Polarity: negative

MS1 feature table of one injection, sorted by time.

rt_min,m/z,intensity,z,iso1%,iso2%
10.22,325.182,5.1e0,-,-,-
10.23,134.893,2.0e1,-,-,-
10.23,153.873,6.1e0,-,-,-
10.23,157.865,5.1e0,-,-,-
10.24,160.840,2.8e1,-,-,-
10.24,114.934,1.7e1,-,-,-
10.24,429.810,5.0e0,-,-,-
10.24,129.873,3.0e0,-,-,-
10.26,135.897,9.1e0,-,-,-
10.27,100.932,2.7e1,-,-,-
10.27,134.986,1.2e1,-,-,-
10.27,170.834,1.4e1,-,-,-
10.28,102.950,2.1e1,-,-,-
10.28,125.928,1.7e1,-,-,-
10.28,104.924,3.0e0,-,-,-
10.29,117.928,2.7e1,-,-,-
10.29,249.158,2.1e1,-,-,-
10.30,405.266,1.7e1,-,-,-
10.31,168.837,1.1e1,-,-,-
10.31,178.971,1.1e1,-,-,-
10.32,195.811,1.7e1,-,-,-
10.32,169.883,6.1e0,-,-,-
10.32,118.931,8.1e0,-,-,-
10.32,150.918,3.0e0,-,-,-
10.33,101.932,9.4e0,-,-,-
10.33,180.866,7.1e0,-,-,-
10.34,137.006,3.1e1,-,-,-
10.34,146.887,4.1e0,-,-,-
10.35,100.928,2.1e1,-,-,-
10.35,339.198,1.1e1,-,-,-
10.35,199.800,9.7e0,-,-,-
10.35,134.991,6.6e0,-,-,-
10.35,177.845,6.1e0,-,-,-
10.35,179.841,6.1e0,-,-,-
10.36,197.805,2.6e1,-,-,-
10.36,174.880,1.1e1,-,-,-
10.37,155.875,4.9e0,-,-,-
10.38,195.808,2.1e1,-,-,-
10.38,151.876,1.3e1,-,-,-
10.38,187.979,5.1e0,-,-,-
10.39,118.933,4.9e0,-,-,-
10.41,117.925,3.5e1,-,-,-
10.41,134.894,2.0e1,-,-,-
10.42,199.855,1.1e1,-,-,-
10.42,135.896,9.3e0,-,-,-
10.43,145.924,1.3e1,-,-,-
10.43,122.902,4.4e0,-,-,-
10.43,178.976,1.2e1,-,-,-
10.43,143.868,9.2e0,-,-,-
10.44,102.949,2.6e1,-,-,-
10.44,339.192,1.2e1,-,-,-
10.46,125.924,1.2e1,-,-,-
10.47,100.932,2.7e1,-,-,-
10.47,206.968,1.8e1,-,-,-
10.47,118.923,9.1e0,-,-,-
10.48,197.806,3.2e1,-,-,-
10.48,170.831,2.6e1,-,-,-
10.48,160.839,2.4e1,-,-,-
10.48,205.840,1.3e1,-,-,-
10.49,233.841,6.1e0,-,-,-
10.49,171.863,4.1e0,-,-,-
10.49,163.847,1.4e1,-,-,-
10.49,129.868,9.1e0,-,-,-
10.49,172.873,7.1e0,-,-,-
10.50,195.810,1.8e1,-,-,-
10.50,134.982,1.5e1,-,-,-
10.50,162.981,1.5e1,-,-,-
10.51,141.868,1.7e1,-,-,-
10.51,199.802,1.3e1,-,-,-
10.51,418.970,1.0e1,-,-,-
10.51,153.873,8.1e0,-,-,-
10.51,118.991,7.7e0,-,-,-
10.52,265.147,1.3e1,-,-,-
10.52,145.928,1.1e1,-,-,-
10.52,187.974,8.6e0,-,-,-
10.53,173.873,1.3e1,-,-,-
10.53,103.918,1.2e1,-,-,-
10.54,118.929,1.2e1,-,-,-
10.54,144.914,1.5e1,-,-,-
10.54,135.904,1.0e1,-,-,-
10.54,177.849,5.5e0,-,-,-
10.54,227.797,4.1e0,-,-,-
10.55,207.837,1.5e1,-,-,-
10.55,183.011,1.3e1,-,-,-
10.56,134.895,2.1e1,-,-,-
10.56,173.868,1.1e1,-,-,-
10.56,183.016,1.1e1,-,-,-
10.56,174.827,7.1e0,-,-,-
10.56,287.779,5.1e0,-,-,-
10.56,168.986,5.1e0,-,-,-
10.56,200.854,4.1e0,-,-,-
10.57,134.891,2.2e1,-,-,-
10.58,170.838,1.5e1,-,-,-
10.58,164.842,5.4e0,-,-,-
10.58,180.855,5.1e0,-,-,-
10.59,127.870,2.6e1,-,-,-
10.59,406.280,6.1e0,-,-,-
10.60,405.260,1.2e1,-,-,-
10.60,311.163,5.1e0,-,-,-
10.60,162.841,1.9e1,-,-,-
10.61,167.875,3.0e0,-,-,-
10.62,172.832,1.4e1,-,-,-
10.62,173.874,1.1e1,-,-,-
10.63,134.986,1.2e1,-,-,-
10.63,168.989,4.1e0,-,-,-
10.64,100.931,2.7e1,-,-,-
10.64,145.927,1.1e1,-,-,-
10.65,161.862,1.3e1,-,-,-
10.65,144.923,1.0e1,-,-,-
10.65,135.902,1.2e1,-,-,-
10.65,112.985,6.5e0,-,-,-
10.67,178.976,1.3e1,-,-,-
10.67,418.975,1.1e1,-,-,-
10.67,265.148,1.0e1,-,-,-
10.68,217.849,7.1e0,-,-,-
10.69,125.929,1.6e1,-,-,-
10.69,168.838,1.5e1,-,-,-
10.70,114.935,2.0e1,-,-,-
10.70,103.918,1.2e1,-,-,-
10.70,379.220,5.2e0,-,-,-
10.71,195.815,2.2e1,-,-,-
10.71,141.865,1.1e1,-,-,-
10.71,162.984,9.2e0,-,-,-
10.71,134.895,2.2e1,-,-,-
10.71,161.855,1.8e1,-,-,-
10.73,159.867,1.4e1,-,-,-
10.73,187.845,6.1e0,-,-,-
10.74,162.838,2.1e1,-,-,-
10.74,405.253,1.9e1,-,-,-
10.74,143.869,1.0e1,-,-,-
10.74,112.983,9.4e0,-,-,-
10.74,129.868,6.1e0,-,-,-
10.75,136.891,1.4e1,-,-,-
10.75,123.901,6.1e0,-,-,-
10.76,146.933,1.2e1,-,-,-
10.76,144.920,1.2e1,-,-,-
10.76,160.841,2.1e1,-,-,-
10.76,183.008,1.2e1,-,-,-
10.76,162.975,8.2e0,-,-,-
10.77,170.836,1.6e1,-,-,-
10.77,134.978,6.9e0,-,-,-
10.77,199.853,6.7e0,-,-,-
10.78,125.870,3.5e1,-,-,-
10.78,162.840,2.3e1,-,-,-
10.78,161.861,1.5e1,-,-,-
10.79,118.989,9.1e0,-,-,-
10.79,368.968,5.1e0,-,-,-
10.82,195.808,2.1e1,-,-,-
10.83,160.847,1.7e1,-,-,-
10.84,199.848,1.2e1,-,-,-
10.85,136.888,1.3e1,-,-,-
10.86,104.925,2.0e0,-,-,-
10.87,141.865,1.2e1,-,-,-
10.87,151.873,9.1e0,-,-,-
10.88,125.928,1.6e1,-,-,-
10.88,164.842,9.1e0,-,-,-
10.89,199.802,1.3e1,-,-,-
10.90,168.831,1.0e1,-,-,-
10.90,144.913,7.1e0,-,-,-
10.91,179.842,8.4e0,-,-,-
10.92,265.143,1.4e1,-,-,-
10.92,200.846,6.9e0,-,-,-
10.93,172.824,1.0e1,-,-,-
10.93,418.963,8.1e0,-,-,-
10.93,125.874,3.5e1,-,-,-
10.93,102.945,2.2e1,-,-,-
10.93,117.924,2.1e1,-,-,-
10.93,339.195,1.3e1,-,-,-
10.93,187.853,5.1e0,-,-,-
10.94,137.005,3.1e1,-,-,-
10.94,207.834,2.0e1,-,-,-
10.95,155.871,8.1e0,-,-,-
10.96,197.805,3.2e1,-,-,-
10.96,144.909,1.0e1,-,-,-
10.96,145.927,1.0e1,-,-,-
10.96,134.990,9.1e0,-,-,-
10.96,272.778,8.1e0,-,-,-
10.97,160.841,2.6e1,-,-,-
10.97,174.830,5.8e0,-,-,-
10.98,152.892,5.1e0,-,-,-
10.99,134.986,1.1e1,-,-,-
10.99,143.977,6.9e0,-,-,-
11.01,179.841,5.1e0,-,-,-
11.02,122.889,3.0e0,-,-,-
11.04,127.869,2.3e1,-,-,-
11.04,199.807,1.8e1,-,-,-
11.04,141.864,1.1e1,-,-,-
11.04,100.931,2.9e1,-,-,-
11.04,137.009,2.8e1,-,-,-
11.04,164.836,1.7e1,-,-,-
11.06,123.904,7.5e0,-,-,-
11.07,125.927,2.3e1,-,-,-
11.07,297.149,1.1e1,-,-,-
11.07,112.984,9.2e0,-,-,-
11.08,179.839,8.1e0,-,-,-
11.09,141.870,1.1e1,-,-,-
11.09,114.933,1.3e1,-,-,-
11.10,159.862,1.1e1,-,-,-
11.12,117.926,3.0e1,-,-,-
11.13,143.863,1.3e1,-,-,-
11.13,229.013,5.1e0,-,-,-
11.14,100.934,2.9e1,-,-,-
11.14,127.868,2.4e1,-,-,-
11.14,102.950,2.2e1,-,-,-
11.14,199.806,2.0e1,-,-,-
11.15,134.894,3.0e1,-,-,-
11.15,216.854,1.2e1,-,-,-
11.15,129.869,7.1e0,-,-,-
11.16,172.868,6.1e0,-,-,-
11.17,137.006,3.1e1,-,-,-
11.17,815.480,7.1e0,-,-,-
11.18,170.833,2.4e1,-,-,-
11.18,297.156,9.1e0,-,-,-
11.18,175.874,4.1e0,-,-,-
11.19,101.938,8.2e0,-,-,-
11.19,277.134,4.1e0,-,-,-
11.20,195.813,2.7e1,-,-,-
11.20,141.870,1.4e1,-,-,-
11.20,136.895,1.2e1,-,-,-
11.20,311.166,7.1e0,-,-,-
11.20,145.923,6.1e0,-,-,-
11.20,168.843,1.0e1,-,-,-
11.22,160.840,3.0e1,-,-,-
11.22,100.930,2.6e1,-,-,-
11.22,102.951,2.0e1,-,-,-
11.22,103.918,9.1e0,-,-,-
11.22,144.920,6.1e0,-,-,-
11.23,145.932,9.1e0,-,-,-
11.23,815.496,6.1e0,-,-,-
11.24,114.935,1.3e1,-,-,-
11.24,157.861,6.1e0,-,-,-
11.25,167.876,3.0e0,-,-,-
11.25,174.833,5.7e0,-,-,-
11.26,199.802,1.9e1,-,-,-
11.27,297.152,1.9e1,-,-,-
11.27,146.935,1.1e1,-,-,-
11.28,141.864,1.2e1,-,-,-
11.28,183.014,1.0e1,-,-,-
11.29,143.870,9.1e0,-,-,-
11.31,164.838,1.1e1,-,-,-
11.31,208.814,4.1e0,-,-,-
11.32,137.007,3.1e1,-,-,-
11.32,405.265,2.0e1,-,-,-
11.32,114.931,1.1e1,-,-,-
11.32,270.870,3.0e0,-,-,-
11.33,172.826,1.9e1,-,-,-
11.33,118.931,1.1e1,-,-,-
11.34,118.993,9.1e0,-,-,-
11.35,195.810,2.7e1,-,-,-
11.35,172.831,1.9e1,-,-,-
11.36,162.843,2.3e1,-,-,-
11.36,151.878,6.2e0,-,-,-
11.36,136.889,1.2e1,-,-,-
11.36,153.876,7.1e0,-,-,-
11.37,170.831,2.5e1,-,-,-
11.37,168.834,1.4e1,-,-,-
11.37,205.839,9.6e0,-,-,-
11.39,100.934,3.4e1,-,-,-
11.39,127.870,2.6e1,-,-,-
11.40,100.930,2.9e1,-,-,-
11.40,368.971,4.7e0,-,-,-
11.41,125.930,1.2e1,-,-,-
11.42,162.979,1.4e1,-,-,-
11.42,163.866,1.3e1,-,-,-
11.44,206.972,1.7e1,-,-,-
11.44,114.933,1.3e1,-,-,-
11.44,143.985,9.1e0,-,-,-
11.44,123.902,8.1e0,-,-,-
11.46,117.927,2.9e1,-,-,-
11.47,168.832,1.9e1,-,-,-
11.47,141.868,1.7e1,-,-,-
11.47,157.864,7.1e0,-,-,-
11.47,125.872,3.0e1,-,-,-
11.48,160.841,2.9e1,-,-,-
11.48,297.146,1.9e1,-,-,-
11.48,200.855,8.1e0,-,-,-
11.49,405.259,1.7e1,-,-,-
11.49,183.015,1.4e1,-,-,-
11.50,216.847,9.1e0,-,-,-
11.51,168.835,1.6e1,-,-,-
11.52,127.868,2.0e1,-,-,-
11.53,137.005,2.8e1,-,-,-
11.53,162.831,1.8e1,-,-,-
11.53,146.936,9.1e0,-,-,-
11.53,129.867,5.1e0,-,-,-
11.53,197.809,3.2e1,-,-,-
11.53,325.181,6.3e0,-,-,-
11.55,103.918,1.1e1,-,-,-
11.56,162.975,1.6e1,-,-,-
11.58,125.928,1.4e1,-,-,-
11.58,118.927,1.2e1,-,-,-
11.58,167.877,3.0e0,-,-,-
11.58,114.934,1.7e1,-,-,-
11.60,195.807,3.2e1,-,-,-
11.61,120.902,4.1e0,-,-,-
11.62,174.823,7.1e0,-,-,-
11.63,183.013,1.2e1,-,-,-
11.64,159.872,9.8e0,-,-,-
11.64,145.926,9.1e0,-,-,-
11.64,137.008,3.4e1,-,-,-
11.64,135.896,5.4e0,-,-,-
11.66,207.831,1.1e1,-,-,-
11.66,172.873,6.8e0,-,-,-
11.66,123.900,6.1e0,-,-,-
11.66,187.852,5.1e0,-,-,-
11.67,102.948,1.7e1,-,-,-
11.67,169.880,4.5e0,-,-,-
11.68,339.200,8.1e0,-,-,-
11.68,182.874,5.1e0,-,-,-
11.71,159.867,1.2e1,-,-,-
11.72,162.840,2.5e1,-,-,-
11.72,311.172,1.2e1,-,-,-
11.72,136.889,1.1e1,-,-,-
11.74,127.868,1.9e1,-,-,-
11.75,206.969,1.5e1,-,-,-
11.75,178.978,1.0e1,-,-,-
11.75,167.854,5.1e0,-,-,-
11.75,125.870,2.7e1,-,-,-
11.77,160.840,2.2e1,-,-,-
11.77,161.858,1.5e1,-,-,-
11.77,741.451,8.1e0,-,-,-
11.78,265.146,3.3e1,-,-,-
11.78,216.852,1.1e1,-,-,-
11.78,143.862,7.6e0,-,-,-
11.78,103.915,5.1e0,-,-,-
11.80,100.931,2.9e1,-,-,-
11.80,146.937,1.0e1,-,-,-
11.81,134.891,3.3e1,-,-,-
11.81,195.809,2.2e1,-,-,-
11.81,136.886,1.3e1,-,-,-
11.81,815.504,9.1e0,-,-,-
11.81,189.850,6.2e0,-,-,-
11.83,127.872,2.2e1,-,-,-
11.83,311.162,1.1e1,-,-,-
11.83,743.461,3.2e0,-,-,-
11.84,173.869,9.1e0,-,-,-
11.84,381.238,3.0e0,-,-,-
11.86,197.806,3.1e1,-,-,-
11.86,125.870,2.8e1,-,-,-
11.86,112.982,9.1e0,-,-,-
11.86,118.990,1.0e1,-,-,-
11.86,183.008,1.0e1,-,-,-
11.87,174.860,1.1e1,-,-,-
11.87,101.922,4.5e0,-,-,-
11.88,137.007,3.2e1,-,-,-
11.88,178.973,9.9e0,-,-,-
11.88,270.855,8.1e0,-,-,-
11.89,161.868,1.3e1,-,-,-
11.89,136.892,1.1e1,-,-,-
11.89,103.921,9.1e0,-,-,-
11.89,135.894,8.4e0,-,-,-
11.89,143.868,8.1e0,-,-,-
11.90,162.838,2.4e1,-,-,-
11.90,205.826,1.0e1,-,-,-
11.90,112.985,1.0e1,-,-,-
11.90,114.939,1.0e1,-,-,-
11.90,164.841,8.6e0,-,-,-
11.91,145.927,1.0e1,-,-,-
11.91,101.930,8.1e0,-,-,-
11.91,189.862,7.1e0,-,-,-
11.91,173.884,7.0e0,-,-,-
11.91,117.929,2.5e1,-,-,-
11.91,183.013,1.2e1,-,-,-
11.92,159.872,1.1e1,-,-,-
11.93,206.969,1.4e1,-,-,-
11.93,707.439,4.1e0,-,-,-
11.94,151.872,8.1e0,-,-,-
11.95,177.839,7.2e0,-,-,-
11.97,429.806,3.3e0,-,-,-
11.97,134.888,2.4e1,-,-,-
11.97,114.933,1.2e1,-,-,-
11.98,195.807,2.7e1,-,-,-
11.99,118.930,1.0e1,-,-,-
11.99,122.893,7.6e0,-,-,-
12.00,125.925,1.2e1,-,-,-
12.00,141.868,7.1e0,-,-,-
12.01,162.982,1.1e1,-,-,-
12.02,103.918,8.1e0,-,-,-
12.02,117.926,2.8e1,-,-,-
12.03,146.934,9.1e0,-,-,-
12.03,101.940,9.1e0,-,-,-
12.03,207.835,7.9e0,-,-,-
12.04,200.854,9.1e0,-,-,-
12.04,118.993,7.1e0,-,-,-
12.04,197.850,4.7e0,-,-,-
12.05,143.862,9.4e0,-,-,-
12.05,153.874,7.5e0,-,-,-
12.06,136.888,1.7e1,-,-,-
12.07,170.827,2.2e1,-,-,-
12.07,102.948,1.7e1,-,-,-
12.08,172.825,2.2e1,-,-,-
12.08,161.859,1.6e1,-,-,-
12.08,155.865,6.1e0,-,-,-
12.09,125.874,2.8e1,-,-,-
12.09,134.893,2.4e1,-,-,-
12.09,168.838,1.9e1,-,-,-
12.09,112.982,1.2e1,-,-,-
12.10,160.841,2.8e1,-,-,-
12.10,134.889,2.4e1,-,-,-
12.11,144.920,7.9e0,-,-,-
